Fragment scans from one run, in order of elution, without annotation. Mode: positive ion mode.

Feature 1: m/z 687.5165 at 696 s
**VS [above 50% of base peak]** 687.5145
**S [20-50%]** 685.4357
**M [5-20%]** 123.0428 181.0836 279.1921 319.2213 561.4536 563.4267 599.4691 601.4377 621.4697 627.4645 685.5165
**W [below 5%]** 109.1018 309.1601 405.2618 600.4587 602.4400

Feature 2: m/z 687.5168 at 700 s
**VS [above 50% of base peak]** 687.5158
**S [20-50%]** 685.4370
**M [5-20%]** 293.2056 319.2218 445.2895 563.4315 599.4662 621.4681 622.4697 684.5486
**W [below 5%]** 123.0417 237.1065 369.3014 495.4348 600.4644 601.4828 628.4561 685.5771

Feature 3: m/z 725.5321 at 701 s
**VS [above 50% of base peak]** 725.5333
**M [5-20%]** 317.2097 443.2791 563.4301 587.4633 637.4825 638.4852 639.4929 685.4331
**W [below 5%]** 135.1179 181.0824 318.2166 319.2304 409.3338 444.2801 445.2933 589.4373 686.4313

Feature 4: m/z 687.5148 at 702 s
**VS [above 50% of base peak]** 687.5170
**S [20-50%]** 685.4352
**M [5-20%]** 95.0845 197.0781 319.2244 409.3312 563.4257 599.4619 600.4690 627.4604 685.5692
**W [below 5%]** 291.1910 321.2444 369.1862 447.3060 453.3896 564.4442 685.3555

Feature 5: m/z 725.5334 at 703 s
**VS [above 50% of base peak]** 725.5323
**S [20-50%]** 317.2079
**M [5-20%]** 319.2206 443.2754 445.2961 563.4277 589.4362 637.4864 685.4363 686.4454
**W [below 5%]** 135.1158 318.2097 410.3315 431.3105 444.2795 587.4694 638.4889 639.4886

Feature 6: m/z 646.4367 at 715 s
**VS [above 50% of base peak]** 577.4431
**S [20-50%]** 578.4457
**M [5-20%]** 299.2248 439.3760 440.3832 579.4504
**W [below 5%]** 181.0844 321.2052 327.2522 349.2365 355.2809 383.3144 405.3011 461.3506 462.3643 467.4120 489.3917 643.4854

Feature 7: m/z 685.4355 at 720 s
**VS [above 50% of base peak]** 685.4352

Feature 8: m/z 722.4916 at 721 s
**VS [above 50% of base peak]** 685.4345
**S [20-50%]** 686.4393
**M [5-20%]** 495.2649 551.3293 552.3269 607.3906 608.3928 663.4496
**W [below 5%]** 439.2037 440.2081 445.2907 496.2686 497.2730 609.3999 664.4520 665.4577 687.4334 719.5324

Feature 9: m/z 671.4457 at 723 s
**VS [above 50% of base peak]** 603.4600
**S [20-50%]** 604.4636
**M [5-20%]** 293.2094 383.3138 419.2781 493.4278 587.4702 669.3383
**W [below 5%]** 109.1035 197.0818 294.2108 321.2052 355.2818 409.3332 515.4072 516.4122 605.4678 669.4323

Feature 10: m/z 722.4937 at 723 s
**VS [above 50% of base peak]** 685.4384
**S [20-50%]** 686.4396
**M [5-20%]** 319.2242 445.2910 495.2699 551.3290 607.3908 639.4893
**W [below 5%]** 197.0792 409.3366 496.2689 603.4712 608.3854 617.5106 663.4754 703.4470 719.4920 719.5397

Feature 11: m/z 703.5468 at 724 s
**VS [above 50% of base peak]** 701.5320 703.5463
**M [5-20%]** 293.2081 319.2253 321.2390 445.2941 613.4807 615.4946
**W [below 5%]** 291.1927 295.2293 320.2314 383.3162 384.3222 409.3339 419.2734 446.2963 447.3083 614.4802

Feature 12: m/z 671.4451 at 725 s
**VS [above 50% of base peak]** 603.4590
**S [20-50%]** 604.4620
**M [5-20%]** 237.1105 293.2087 383.3191 409.3355 419.2743 493.4250 587.4652 605.4641
**W [below 5%]** 197.0816 299.2255 321.2042 494.4303 668.4202 669.3331 669.4187 669.4609

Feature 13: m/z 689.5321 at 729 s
**VS [above 50% of base peak]** 686.4396 689.5322
**M [5-20%]** 293.2100 321.2394 447.3074 601.4859 602.4844 603.4882 687.4442 687.5200
**W [below 5%]** 197.0780 237.1076 279.1939 307.2237 322.2478 323.2548 369.3017 686.5393

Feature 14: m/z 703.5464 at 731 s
**VS [above 50% of base peak]** 701.5314 703.5468
**M [5-20%]** 291.1905 293.2057 447.3178 613.4866
**W [below 5%]** 123.0422 195.0979 243.2131 319.2228 320.2289 405.3011 409.3399 411.3398 419.2889 445.2853 615.5014 701.3592

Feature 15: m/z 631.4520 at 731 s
**VS [above 50% of base peak]** 563.4684
**S [20-50%]** 564.4657 629.4739
**M [5-20%]** 90.9755 197.0746 519.4337 547.1666 565.4710 628.5449 629.3098 629.5365 631.4501
**W [below 5%]** 137.0584 183.0604 217.1094

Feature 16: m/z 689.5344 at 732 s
**VS [above 50% of base peak]** 689.5328
**S [20-50%]** 686.4395
**M [5-20%]** 293.2054 307.2237 321.2423 369.3006 601.4838 687.4482
**W [below 5%]** 123.0397 137.1345 309.1265 322.2492 323.2541 419.2665 433.2924 433.3375 686.3859 686.7961

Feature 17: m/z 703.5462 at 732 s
**VS [above 50% of base peak]** 701.5312 703.5460
**M [5-20%]** 293.2082 411.3476 447.3081 591.4961 613.4816 615.4849
**W [below 5%]** 181.0861 319.2285 321.2381 383.3110 409.3319 419.2712 445.2990 585.4450 614.4769 701.4016

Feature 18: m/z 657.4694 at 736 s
**VS [above 50% of base peak]** 589.4809
**S [20-50%]** 590.4868 591.4542 655.4905
**M [5-20%]** 90.9771 165.0526 179.0662 211.0907 255.1199 295.1530 325.1593 592.4634 654.3773
**W [below 5%]** 123.0442 285.2463 295.1185 313.1578 475.3714

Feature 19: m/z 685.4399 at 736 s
**VS [above 50% of base peak]** 615.4969 685.4371
**S [20-50%]** 616.4991 617.4928
**M [5-20%]** 195.1011 618.4995 682.5092 683.4349
**W [below 5%]** 90.9776 181.0878 211.0921 279.1164 309.1638 383.3139 489.3620 683.3166 683.3594 683.5859

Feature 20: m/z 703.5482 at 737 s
**VS [above 50% of base peak]** 703.5486
**S [20-50%]** 701.5333
**M [5-20%]** 321.2423 475.3413 587.4627
**W [below 5%]** 95.0837 99.0791 123.0402 293.2064 319.2193 322.2422 383.3177 411.3517 447.3083 476.3405 615.4930 649.4960 700.5208

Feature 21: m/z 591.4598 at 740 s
**VS [above 50% of base peak]** 310.3118 591.4579
**S [20-50%]** 327.3369 481.4249 589.4312
**M [5-20%]** 123.0416 163.0771 193.0883 195.0980 237.1091 299.2195 309.3217 335.2258 369.2937 397.3321 503.4051 588.5529 589.3849

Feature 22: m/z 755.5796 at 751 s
**VS [above 50% of base peak]** 755.5781
**M [5-20%]** 319.2235 473.3232 639.4921
**W [below 5%]** 132.9858 137.0589 237.1101 255.1232 283.1096 321.2384 605.4627 669.5031 753.3737

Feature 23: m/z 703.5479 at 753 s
**VS [above 50% of base peak]** 703.5482
**M [5-20%]** 293.2085 321.2403 383.3150 447.3079 615.4969 617.5085
**W [below 5%]** 95.0848 295.2224 322.2432 323.2530 384.3192 405.2977 411.3477 419.2786 448.3170 449.3289 616.4990

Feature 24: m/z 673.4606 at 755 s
**VS [above 50% of base peak]** 605.4737
**S [20-50%]** 606.4766
**M [5-20%]** 181.0845 327.2552 467.4046 489.3913 603.4904 670.3466
**W [below 5%]** 90.9767 237.1095 349.2328 355.2834 377.2669 411.3479 434.3318 447.3070 495.4421 607.4739

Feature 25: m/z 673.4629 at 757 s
**VS [above 50% of base peak]** 605.4738
**S [20-50%]** 606.4792
**M [5-20%]** 123.0402 181.0864 327.2548 405.2975 411.3474 467.4077 468.4160 603.4948 607.4852 671.5979
**W [below 5%]** 90.9759 253.1056 377.2684 489.3881 608.4949 670.4236

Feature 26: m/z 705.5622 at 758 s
**VS [above 50% of base peak]** 703.5452 705.5633
**M [5-20%]** 293.2078 323.2530 411.3443 449.3258 617.5129
**W [below 5%]** 197.0805 294.2115 295.2200 321.2387 383.3192 412.3482 419.2810 589.4741 595.5193 615.4920 618.5105

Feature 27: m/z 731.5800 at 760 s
**VS [above 50% of base peak]** 729.5617 731.5787
**M [5-20%]** 319.2271 321.2414 641.5160 643.5322
**W [below 5%]** 265.2532 322.2400 323.2503 409.3281 411.3467 437.3627 447.3193 449.3252 475.3412 613.4836 615.5019 642.5174

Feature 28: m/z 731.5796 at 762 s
**VS [above 50% of base peak]** 729.5670 731.5817
**M [5-20%]** 123.0406 319.2236 321.2393 411.3556 475.3409 641.5045
**W [below 5%]** 279.2343 291.1963 293.2126 322.2388 445.3063 615.4941 616.5049 729.3969

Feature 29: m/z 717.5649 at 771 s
**VS [above 50% of base peak]** 717.5631
**M [5-20%]** 307.2209 321.2386 335.2549 629.5046 631.4894 632.5034 657.5001 715.3551
**W [below 5%]** 95.0849 237.1113 461.3161 630.5146 714.3698

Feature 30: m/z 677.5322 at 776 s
**VS [above 50% of base peak]** 677.5320
**S [20-50%]** 675.5172
**M [5-20%]** 95.0869 155.0687 239.2322 255.1274 327.2558 355.2868 419.2824 421.2880 449.3278 523.4720 524.4730 545.4559 546.4565 551.5074 573.4789 591.5056

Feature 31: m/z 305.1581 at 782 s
**VS [above 50% of base peak]** 305.1584
**M [5-20%]** 303.1440
**W [below 5%]** 167.9963 212.2401

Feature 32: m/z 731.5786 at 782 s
**VS [above 50% of base peak]** 731.5791
**M [5-20%]** 321.2401 503.3704 729.5573
**W [below 5%]** 263.1642 322.2429 411.3475 475.3353 531.3954 559.4355 587.4576 588.4897 615.5035 729.3926

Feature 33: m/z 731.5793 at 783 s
**VS [above 50% of base peak]** 731.5798
**M [5-20%]** 321.2408 475.3383 729.5666
**W [below 5%]** 255.1218 263.1463 291.2266 293.2068 447.3099 476.3418 503.3686 504.3741 559.4282 588.4649 615.5035 729.3994

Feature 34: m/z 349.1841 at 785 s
**VS [above 50% of base peak]** 349.1829
**M [5-20%]** 293.1365 347.1637
**W [below 5%]** 123.0432 181.0800 347.2276 347.2621

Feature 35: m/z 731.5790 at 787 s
**VS [above 50% of base peak]** 731.5800
**M [5-20%]** 321.2417 475.3380 615.4938 729.5617
**W [below 5%]** 293.2072 322.2422 411.3492 433.3245 476.3423 503.3710 575.4922 587.4619 598.4780 616.5003 617.5054 643.5262 645.5008

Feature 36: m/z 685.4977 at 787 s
**VS [above 50% of base peak]** 617.5087
**S [20-50%]** 618.5172 683.5220
**M [5-20%]** 619.4980
**W [below 5%]** 90.9753 123.0409 125.0200 237.1088 313.2745 405.2994 465.2159 620.4815 682.3601 683.3381 683.4440

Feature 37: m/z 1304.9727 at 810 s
**VS [above 50% of base peak]** 701.9615
**S [20-50%]** 703.9607 711.9563
**M [5-20%]** 683.9500 685.9592 702.9649 713.9627 1304.9730
**W [below 5%]** 90.9793 622.0324 681.9469 684.9497 704.9611 712.9550

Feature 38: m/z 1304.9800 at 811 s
**VS [above 50% of base peak]** 701.9609 703.9584
**S [20-50%]** 683.9476
**M [5-20%]** 685.9538 702.9573 704.9612 711.9584 713.9530 1304.9702
**W [below 5%]** 622.0371 684.9474 724.9800

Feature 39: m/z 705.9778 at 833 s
**VS [above 50% of base peak]** 644.0062
**S [20-50%]** 602.0237 705.9867
**M [5-20%]** 645.0119
**W [below 5%]** 582.0194 622.0262 685.9805

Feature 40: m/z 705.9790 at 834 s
**VS [above 50% of base peak]** 644.0101
**S [20-50%]** 705.9802
**M [5-20%]** 602.0241 622.0278 645.0101
**W [below 5%]** 582.0128 603.0380 646.0114

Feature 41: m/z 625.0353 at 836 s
**VS [above 50% of base peak]** 622.0284
**M [5-20%]** 540.0066 623.0317
**W [below 5%]** 331.9551 393.9704 413.9767 415.9727 455.9876 475.9940 477.9890 541.0071 558.0165

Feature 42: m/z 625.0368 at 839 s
**VS [above 50% of base peak]** 622.0286
**M [5-20%]** 540.0060 623.0316
**W [below 5%]** 331.9540 393.9707 413.9769 415.9728 455.9876 475.9932 477.9898 541.0085 558.0162

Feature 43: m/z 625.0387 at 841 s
**VS [above 50% of base peak]** 622.0287
**M [5-20%]** 540.0061 623.0317
**W [below 5%]** 331.9529 393.9712 413.9770 415.9732 455.9872 475.9939 477.9898 541.0092 558.0164

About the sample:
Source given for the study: food metagenome
Instrument: maXis
Run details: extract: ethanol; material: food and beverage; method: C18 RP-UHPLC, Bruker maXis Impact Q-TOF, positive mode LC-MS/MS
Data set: Global Foodomics dataset 3500
Accession: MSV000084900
